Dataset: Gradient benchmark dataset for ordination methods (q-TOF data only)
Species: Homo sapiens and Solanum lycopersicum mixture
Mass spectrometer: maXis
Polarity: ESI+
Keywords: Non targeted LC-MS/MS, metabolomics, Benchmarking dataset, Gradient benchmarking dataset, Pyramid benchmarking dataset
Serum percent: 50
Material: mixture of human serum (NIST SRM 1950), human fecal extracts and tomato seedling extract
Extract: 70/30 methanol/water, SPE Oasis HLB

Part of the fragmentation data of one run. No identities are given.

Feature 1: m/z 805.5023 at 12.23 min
msms = [(95.0811,5),(133.1037,10),(135.1158,6),(146.9800,4),(184.0722,100),(185.0751,6),(235.1308,4),(255.1767,5),(261.2129,4),(273.1863,8),(274.1859,5),(291.1927,10),(335.2558,19),(336.2583,9),(365.2305,5),(622.4825,6),(625.4271,6),(625.4543,6)]

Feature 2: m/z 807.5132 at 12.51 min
msms = [(184.0735,100),(185.0779,7)]

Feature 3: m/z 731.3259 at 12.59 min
msms = [(184.0733,100),(277.1808,5),(525.2709,4),(554.2389,4),(597.2741,5),(598.2819,7),(613.3019,4),(657.2958,4),(699.3026,11),(700.2991,11),(731.3271,19)]

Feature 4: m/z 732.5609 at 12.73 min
msms = [(184.0731,100),(185.0738,7),(245.2285,4),(254.2464,4),(262.2561,17),(272.2595,5),(280.2650,19),(281.2756,7),(298.2738,8),(516.4878,5),(534.4913,5),(552.4985,36),(553.5023,9),(570.5037,8),(571.5125,4),(732.5574,4)]

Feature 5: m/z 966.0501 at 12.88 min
msms = [(261.2220,22),(279.0925,12),(332.1546,19),(333.1474,16),(335.1503,39),(335.2581,100),(336.1531,16),(336.2592,21),(410.1920,10),(497.3089,25),(498.3124,10),(571.2505,17),(659.3668,15),(831.4564,26),(832.4615,22),(833.4547,17),(962.5819,24),(963.5737,12)]

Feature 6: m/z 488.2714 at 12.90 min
msms = [(95.0852,7),(119.0878,7),(135.1232,5),(141.0914,4),(150.1454,4),(159.0003,5),(168.0395,4),(189.0099,6),(261.0226,4),(261.2234,6),(275.0058,4),(317.1772,100),(318.1799,17),(335.1899,34),(335.2560,14),(359.2139,4)]

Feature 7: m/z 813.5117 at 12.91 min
msms = [(137.0618,2),(184.0718,23),(185.0481,2),(191.1460,2),(317.2133,3),(318.2063,2),(413.1817,2),(519.2948,17),(520.2909,5),(535.2902,16),(536.2867,3),(685.5352,2),(810.5361,3),(811.4897,2),(813.5128,100)]

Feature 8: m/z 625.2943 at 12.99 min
msms = [(477.9893,6),(540.0065,13),(541.0087,4),(545.2541,12),(546.2567,5),(558.0167,5),(573.2510,5),(605.2760,7),(622.0289,100),(623.0317,33),(623.2847,7)]

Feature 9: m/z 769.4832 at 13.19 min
msms = [(121.0679,4),(123.8779,5),(184.0746,26),(342.2843,5),(489.2503,5),(491.2509,10),(599.4145,6),(600.4192,7),(766.4125,8),(767.4026,6),(767.4733,51),(769.4835,100)]

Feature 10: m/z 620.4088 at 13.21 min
msms = [(125.9917,4),(289.9445,7),(329.9558,4),(331.9548,11),(351.9593,9),(353.9576,4),(393.9699,22),(413.9770,17),(415.9727,13),(455.9878,16),(457.9827,6),(475.9942,24),(477.9884,39),(540.0056,100),(541.0098,11),(558.0156,32)]

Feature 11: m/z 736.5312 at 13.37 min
msms = [(109.1008,2),(184.0730,11),(304.2660,2),(304.9592,2),(351.1245,2),(482.3080,2),(526.3292,2),(601.5117,2),(609.4371,3),(617.4729,3),(736.5334,100)]

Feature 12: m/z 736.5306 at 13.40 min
msms = [(184.0716,2),(482.3084,1),(483.3088,1),(557.4631,1),(736.5330,100)]

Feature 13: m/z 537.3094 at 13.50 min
msms = [(256.2641,100),(257.2643,5),(262.2527,16),(263.2596,8),(274.2755,10),(282.2827,9),(283.2625,48),(284.2931,54),(302.3075,6),(307.1127,4),(311.2953,73),(537.3121,82)]

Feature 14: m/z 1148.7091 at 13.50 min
msms = [(215.1790,17),(233.1891,10),(261.2209,11),(305.1152,11),(307.1159,11),(307.2258,62),(308.2321,12),(335.1566,11),(335.2545,31),(336.2607,15),(469.2776,100),(470.2849,26),(497.3105,29),(567.4464,11),(803.4230,59),(804.4235,30),(805.4188,17),(806.4310,14)]

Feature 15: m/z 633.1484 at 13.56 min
msms = [(223.0640,7),(224.0674,3),(225.0577,5),(226.0473,3),(227.0392,3),(283.0453,3),(285.0152,4),(286.0039,4),(287.0048,7),(299.0621,6),(300.0623,8),(301.0583,5),(355.0682,7),(356.0680,5),(357.0702,11),(358.0630,4),(361.0283,4),(633.1502,100)]

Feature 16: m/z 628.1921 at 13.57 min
msms = [(167.0564,9),(223.0625,57),(224.0660,11),(225.0436,32),(266.9987,16),(281.0527,12),(285.0090,45),(286.0063,14),(299.0616,59),(300.0625,15),(301.0594,8),(341.0177,8),(355.0688,100),(356.0693,30),(357.0673,18),(359.0291,22),(371.1022,15),(429.0867,8)]

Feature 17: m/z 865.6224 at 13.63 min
msms = [(117.0917,4),(165.0537,3),(264.2321,4),(264.2678,65),(265.2710,17),(282.2815,5),(520.5067,12),(521.5129,5),(522.5228,4),(603.5473,5),(604.5443,3),(629.2806,5),(780.5280,4),(865.6223,100)]

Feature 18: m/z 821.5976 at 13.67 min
msms = [(135.1149,7),(184.0730,14),(821.5963,100)]

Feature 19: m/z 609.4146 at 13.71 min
msms = [(459.2132,4),(460.2289,7),(461.2294,8),(497.4327,5),(498.4236,5),(547.2699,43),(548.2731,21),(549.2759,4),(607.2916,100)]

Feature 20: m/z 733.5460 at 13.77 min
msms = [(184.0731,100),(185.0758,8),(731.4529,7),(733.5447,57)]

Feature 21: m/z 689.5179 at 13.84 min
msms = [(95.0874,7),(97.1003,5),(107.0872,7),(123.1141,5),(195.0982,8),(210.0814,6),(247.2058,7),(313.2667,7),(321.2543,5),(389.1761,5),(391.1976,5),(391.2302,7),(541.1624,5),(575.5010,25),(576.5085,12),(686.4390,24),(687.4404,11),(689.5154,100)]

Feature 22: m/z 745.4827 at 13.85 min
msms = [(109.0313,2),(173.1357,2),(183.0593,2),(184.0728,8),(185.0432,2),(233.1885,2),(237.2146,2),(278.1787,2),(307.2209,2),(337.1685,2),(339.1649,2),(491.2610,26),(492.2647,8),(493.2466,2),(493.2838,2),(495.2938,16),(496.2956,4),(745.4855,100)]

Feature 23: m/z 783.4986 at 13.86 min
msms = [(146.9809,5),(184.0728,100),(185.0753,6),(505.2770,4),(783.5027,22)]

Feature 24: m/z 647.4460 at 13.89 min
msms = [(149.0019,7),(213.0482,5),(313.2762,9),(335.1866,35),(336.1813,8),(391.2041,13),(463.7018,5),(520.4275,5),(645.3193,5),(645.4136,14),(645.4909,96),(647.4528,100)]

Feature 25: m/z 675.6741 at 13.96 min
msms = [(97.1028,7),(109.1027,5),(121.1002,5),(128.1061,8),(142.1222,6),(149.1333,11),(177.1649,4),(184.0735,100),(184.1716,5),(185.0759,10),(191.1808,4),(268.2621,6),(303.3044,21),(321.3140,29),(322.3195,6),(338.3411,100),(339.3427,17)]

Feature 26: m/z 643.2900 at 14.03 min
msms = [(95.0854,3),(109.1007,5),(147.1187,4),(155.0682,4),(173.1339,6),(195.1010,4),(223.1023,3),(269.1437,3),(333.1951,4),(539.2327,3),(641.3180,4),(643.2880,100)]

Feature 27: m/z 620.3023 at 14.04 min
msms = [(393.9698,6),(413.9776,4),(455.9885,5),(460.2245,7),(461.2340,9),(475.9939,6),(477.9892,11),(533.2532,6),(540.0065,31),(558.0179,11),(561.2857,100),(562.2886,36),(563.2912,5),(593.2753,14),(594.2783,5)]

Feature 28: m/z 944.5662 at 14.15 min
msms = [(183.0628,16),(261.2197,29),(313.2749,76),(335.1536,14),(335.2577,100),(336.1528,16),(336.2602,32),(475.3226,18),(479.1974,13),(497.3099,30),(573.4835,16),(637.3734,12),(659.3731,13),(809.4735,58),(810.4867,20),(811.4720,33),(940.5983,33),(941.5999,15)]

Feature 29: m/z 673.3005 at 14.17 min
msms = [(184.0740,100),(193.0798,5),(349.1349,5),(509.1978,6),(527.2057,16),(542.2418,10),(560.2702,7),(574.2178,6),(611.2636,5),(641.2750,10),(642.2814,15),(643.2855,18),(644.2980,6),(671.3847,5),(671.4331,10),(671.4719,15),(673.2968,85)]

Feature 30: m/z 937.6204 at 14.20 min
msms = [(335.2504,12),(365.1053,8),(574.4890,7),(659.3602,46),(660.3636,26),(681.3482,100),(682.3541,24),(683.3440,9),(775.5359,25),(776.5318,7)]

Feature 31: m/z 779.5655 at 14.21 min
msms = [(125.0015,5),(146.9815,17),(184.0725,100),(185.0768,5),(185.1316,4),(263.2350,4),(337.2704,17),(338.2794,6),(342.2800,5),(597.4856,10),(598.4871,7),(721.4745,10)]

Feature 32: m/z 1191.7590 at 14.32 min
msms = [(133.1023,8),(261.2198,13),(262.2270,8),(332.1581,7),(333.1517,6),(335.1509,22),(335.2574,55),(336.2644,14),(337.1511,8),(409.1825,9),(497.3129,100),(498.3160,32),(499.3173,11),(595.4641,10),(803.9889,7),(831.4574,37),(832.4518,14),(833.4603,15)]

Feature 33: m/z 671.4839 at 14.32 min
msms = [(95.0514,6),(179.1076,7),(184.0751,13),(193.0795,9),(193.1560,6),(209.0805,6),(307.1558,7),(335.2126,14),(336.2433,6),(337.2745,7),(391.2544,9),(392.2538,6),(558.3938,5),(669.4709,7),(671.4844,100)]

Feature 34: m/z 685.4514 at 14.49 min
msms = [(81.0686,6),(109.1051,11),(121.0986,13),(131.0833,5),(135.1169,5),(137.1282,5),(175.1489,5),(263.2370,7),(313.2687,7),(325.1469,5),(329.1509,5),(337.2739,10),(349.1996,14),(573.4732,6),(575.5040,16),(576.5084,13),(647.4954,5),(685.4438,100)]

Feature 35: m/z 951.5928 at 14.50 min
msms = [(184.0753,5),(237.1098,7),(681.3453,7),(780.5342,9),(951.6031,100)]

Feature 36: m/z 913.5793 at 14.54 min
msms = [(124.0844,8),(201.0410,5),(283.0117,5),(657.3539,5),(659.3726,7),(913.5826,100)]

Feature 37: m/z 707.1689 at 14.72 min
msms = [(223.0642,7),(225.0626,4),(285.0080,4),(286.0087,4),(287.0075,4),(299.0614,5),(300.0597,4),(301.0622,7),(302.0592,4),(355.0689,10),(356.0659,10),(357.0656,12),(358.0710,4),(359.0288,4),(361.0249,5),(362.0318,4),(431.0869,4),(707.1692,100)]

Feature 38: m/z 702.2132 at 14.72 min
msms = [(167.0547,12),(223.0633,47),(224.0642,10),(225.0424,23),(281.0483,15),(285.0091,44),(286.0109,9),(299.0615,57),(300.0610,12),(301.0587,8),(341.0181,16),(355.0687,100),(356.0706,28),(357.0686,17),(359.0295,53),(360.0277,16),(371.1004,17),(429.0888,18)]

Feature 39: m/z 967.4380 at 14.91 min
msms = [(359.0292,5),(429.0703,6),(519.2924,10),(521.3069,8),(799.5337,100),(800.5352,53),(801.5390,17),(965.5988,7),(965.6434,6)]

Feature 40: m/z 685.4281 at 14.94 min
msms = [(95.0862,4),(109.0981,4),(112.9991,5),(169.0335,4),(183.0940,3),(319.3310,3),(511.2704,4),(571.4791,4),(575.4979,14),(576.4946,3),(645.3632,6),(646.3655,4),(683.4525,4),(683.5306,3),(685.4343,100)]

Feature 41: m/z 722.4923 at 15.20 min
msms = [(439.1980,8),(495.2650,38),(496.2690,14),(551.3276,36),(552.3362,12),(595.4682,6),(607.3912,29),(608.3900,12),(663.4525,12),(664.4623,4),(685.4343,100)]

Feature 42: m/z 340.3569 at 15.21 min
msms = [(88.0728,7),(97.1021,9),(100.0725,9),(111.0816,10),(128.1073,10),(149.1331,11),(282.2924,6),(321.3176,5),(323.1272,7),(338.3421,6),(340.3601,100)]

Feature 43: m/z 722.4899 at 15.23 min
msms = [(439.2024,12),(495.2658,54),(496.2698,13),(551.3275,49),(552.3310,18),(607.3885,31),(608.3907,15),(663.4546,15),(664.4583,8),(685.4338,100)]

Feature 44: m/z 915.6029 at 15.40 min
msms = [(251.1204,5),(252.1293,7),(659.3514,6),(685.4316,12),(686.4347,15),(775.5143,4),(915.5978,100)]

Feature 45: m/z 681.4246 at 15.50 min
msms = [(439.2022,27),(440.2067,10),(481.2164,10),(495.2646,100),(496.2722,24),(513.2404,28),(514.2419,12),(537.2744,10),(551.3282,73),(552.3331,32),(553.3314,7),(569.3024,25),(570.3010,11),(607.3925,55),(608.3925,22),(625.3656,16),(663.4511,31),(664.4586,12)]

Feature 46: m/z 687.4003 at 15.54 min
msms = [(685.4346,100)]

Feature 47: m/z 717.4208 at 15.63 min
msms = [(225.0623,7),(228.1514,8),(402.2883,18),(416.3058,9),(441.2195,8),(482.2484,10),(497.2813,25),(498.2762,8),(514.2462,9),(592.3718,7),(669.4018,100),(670.4111,52),(671.4147,23),(687.4006,11),(702.4022,70),(703.4111,41),(704.4109,9),(717.4158,13)]

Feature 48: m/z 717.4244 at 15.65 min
msms = [(214.1308,5),(228.1508,5),(402.2896,17),(403.2939,7),(416.3053,8),(441.2132,6),(481.2451,11),(497.2801,24),(498.2848,6),(514.2462,6),(669.4037,95),(670.4080,53),(671.4109,16),(687.4135,12),(702.4014,100),(703.4052,41),(704.4026,10),(717.4263,14)]

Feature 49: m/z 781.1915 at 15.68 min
msms = [(146.9795,12),(184.0726,46),(223.0617,10),(224.0648,8),(225.0450,7),(287.0024,6),(299.0653,22),(343.0117,7),(355.0718,18),(356.0675,25),(357.0696,21),(358.0656,10),(359.0269,13),(360.0256,6),(361.0276,11),(431.0838,7),(597.4874,6),(781.1868,100)]

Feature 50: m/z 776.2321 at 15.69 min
msms = [(223.0657,28),(225.0431,18),(281.0516,10),(285.0124,23),(297.0822,10),(299.0618,52),(300.0633,8),(341.0147,7),(355.0703,100),(356.0699,28),(357.0646,13),(359.0292,29),(360.0256,12),(361.0240,9),(371.1007,22),(372.1011,9),(429.0914,17),(430.0909,8)]

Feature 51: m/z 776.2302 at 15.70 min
msms = [(167.0544,8),(223.0634,33),(225.0449,15),(281.0506,12),(285.0105,30),(299.0616,56),(300.0607,14),(341.0168,11),(355.0695,100),(356.0688,34),(357.0653,17),(359.0291,43),(360.0259,13),(361.0259,9),(371.0992,24),(372.1029,10),(429.0881,18),(430.0906,9)]

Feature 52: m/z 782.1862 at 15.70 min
msms = [(167.0556,3),(184.0725,12),(224.0635,4),(225.0620,5),(286.0130,4),(287.0065,4),(299.0630,8),(300.0644,6),(301.0625,5),(355.0686,7),(356.0702,8),(357.0680,12),(358.0660,7),(360.0345,6),(361.0245,7),(373.0970,3),(431.0862,3),(782.1868,100)]

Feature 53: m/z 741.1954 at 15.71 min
msms = [(149.0454,24),(167.0564,37),(221.0804,16),(225.0442,34),(239.0943,32),(281.0497,39),(285.0103,19),(299.0600,100),(300.0601,24),(341.0180,20),(344.9749,18),(355.0647,16),(359.0271,48),(415.0412,18),(583.3200,15),(647.4268,13),(685.4446,13),(695.4513,15)]

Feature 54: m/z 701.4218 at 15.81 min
msms = [(135.0814,3),(177.0885,4),(184.0717,12),(237.1085,3),(259.1298,3),(293.1331,3),(625.3689,3),(645.3666,4),(671.2462,3),(671.3812,5),(699.3985,3),(699.5187,4),(701.4321,100)]

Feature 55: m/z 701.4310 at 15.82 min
msms = [(184.0730,3),(285.0130,1),(299.0620,1),(645.3784,2),(671.3846,2),(699.0718,1),(699.5386,1),(701.4297,100)]

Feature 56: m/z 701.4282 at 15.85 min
msms = [(184.0733,1),(671.3892,1),(672.3890,1),(699.5499,1),(701.4300,100)]

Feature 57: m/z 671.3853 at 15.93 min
msms = [(104.9949,3),(123.0396,4),(165.0848,4),(209.0823,3),(237.1107,4),(295.1534,4),(359.1691,4),(669.5274,4),(671.3828,100)]

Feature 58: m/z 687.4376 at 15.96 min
msms = [(685.4339,100),(687.4404,12)]

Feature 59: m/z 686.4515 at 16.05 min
msms = [(253.1121,19),(683.5440,100),(684.5428,53)]

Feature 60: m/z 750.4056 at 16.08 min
msms = [(197.0740,6),(237.1150,6),(391.2790,5),(627.4662,5),(647.4344,6),(693.3508,9),(709.2791,5),(709.3821,100),(710.2797,5),(710.3864,50),(711.3840,50),(712.3813,21),(713.3832,7),(748.4510,9)]

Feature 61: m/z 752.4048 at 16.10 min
msms = [(627.4576,9),(653.3150,5),(693.3431,5),(695.3538,7),(709.3797,100),(710.3838,74),(711.2791,7),(711.3804,94),(712.3765,32),(713.3786,13),(750.4023,5)]

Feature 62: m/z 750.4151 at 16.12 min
msms = [(709.3771,100),(710.3848,37),(711.3797,55),(712.3927,12),(713.3785,5)]

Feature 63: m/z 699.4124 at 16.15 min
msms = [(122.1077,3),(147.0054,3),(181.0866,3),(226.9489,3),(235.0216,3),(237.1077,3),(253.1097,3),(305.0746,3),(331.2102,3),(507.2557,3),(555.4092,4),(591.4401,3),(697.6537,4),(699.4135,100)]

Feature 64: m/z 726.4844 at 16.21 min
msms = [(591.3588,8),(647.4213,14),(648.4247,7),(685.4355,100),(686.4412,48),(687.4393,14)]

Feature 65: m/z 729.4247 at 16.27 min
msms = [(535.2910,4),(647.4199,14),(648.4277,6),(683.4189,10),(685.4355,100),(686.4382,58),(687.4471,15),(729.4261,46)]

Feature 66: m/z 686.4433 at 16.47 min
msms = [(194.0978,2),(263.2518,2),(281.1444,2),(295.1883,2),(684.4734,2),(686.4382,100)]

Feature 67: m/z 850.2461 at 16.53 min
msms = [(167.0587,7),(223.0660,18),(225.0403,13),(281.0528,10),(285.0082,25),(297.0810,7),(299.0593,36),(300.0614,13),(341.0151,9),(355.0688,100),(356.0681,41),(357.0666,20),(359.0291,37),(360.0301,12),(361.0252,10),(371.1020,20),(373.0965,11),(429.0880,20)]

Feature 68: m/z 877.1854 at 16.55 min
msms = [(137.0013,6),(285.0356,8),(359.0538,37),(360.0581,8),(433.0757,35),(434.0657,7),(435.0860,6),(467.0999,38),(468.1036,18),(469.0888,6),(541.0613,8),(541.1186,100),(542.1205,47),(543.1172,25),(544.1200,7),(615.1342,12),(617.1431,6),(874.5709,6)]

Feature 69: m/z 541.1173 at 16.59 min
msms = [(167.0529,4),(168.0562,5),(181.0776,7),(195.1025,7),(200.9469,5),(256.2602,23),(257.2661,5),(264.2676,4),(283.2596,17),(284.2983,11),(295.1650,5),(299.0657,6),(301.0600,6),(311.2928,15),(312.3024,4),(319.1872,5),(339.1618,5),(541.1207,100)]

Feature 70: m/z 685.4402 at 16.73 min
msms = [(181.0831,1),(195.0980,1),(291.1233,1),(330.8901,1),(685.4356,100)]
